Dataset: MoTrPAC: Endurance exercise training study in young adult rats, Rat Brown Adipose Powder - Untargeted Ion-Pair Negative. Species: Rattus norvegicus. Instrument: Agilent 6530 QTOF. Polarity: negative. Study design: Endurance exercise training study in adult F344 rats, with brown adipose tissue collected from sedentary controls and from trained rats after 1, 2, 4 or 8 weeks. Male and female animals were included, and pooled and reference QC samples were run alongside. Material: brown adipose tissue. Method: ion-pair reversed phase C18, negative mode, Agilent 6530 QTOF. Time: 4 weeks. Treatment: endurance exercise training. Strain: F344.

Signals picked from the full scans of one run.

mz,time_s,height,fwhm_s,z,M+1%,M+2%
611.046,417,3.4e3,10,-,-,-
770.943,417,3.3e3,9,-,-,-
1195.958,417,2.8e3,6,-,-,-
1096.950,417,2.6e3,5,-,-,-
1117.926,417,2.3e3,6,-,-,-
1021.963,417,2.2e3,6,-,-,-
680.001,417,2.2e3,6,-,-,-
435.889,417,2.1e3,4,-,-,-
171.007,420,9.9e3,7,-,-,-
78.960,420,7.5e3,12,-,-,-
446.097,420,3.2e3,5,-,-,-
296.973,420,2.3e3,7,-,-,-
132.924,421,5.5e3,11,-,-,-
368.154,421,3.5e3,10,-,-,-
268.976,421,3.3e3,13,-,-,-
253.009,421,3.2e3,10,-,-,-
255.984,421,2.8e3,10,-,-,-
438.993,421,2.7e3,10,-,-,-
465.984,421,2.6e3,10,-,-,-
290.962,422,4.1e3,6,-,-,-
350.107,422,3.0e3,7,-,-,-
372.960,422,2.7e3,10,-,-,-
96.970,423,5.9e3,14,-,-,-
463.012,423,5.7e3,11,-,-,-
100.934,423,4.3e3,11,-,-,-
274.991,423,4.2e3,8,-,-,-
432.980,423,3.8e3,13,-,-,-
365.002,423,3.3e3,6,-,-,-
334.977,423,2.9e3,11,-,-,-
536.096,423,2.4e3,7,-,-,-
328.936,423,2.2e3,13,-,-,-
335.012,423,2.2e3,10,-,-,-
350.978,424,6.5e3,11,-,-,-
374.993,424,4.6e3,12,-,-,-
115.921,424,4.4e3,11,-,-,-
474.968,424,4.1e3,10,-,-,-
176.988,424,2.7e3,13,-,-,-
520.992,424,2.6e3,5,-,-,-
134.895,424,2.2e3,11,-,-,-
446.962,424,2.1e3,8,-,-,-
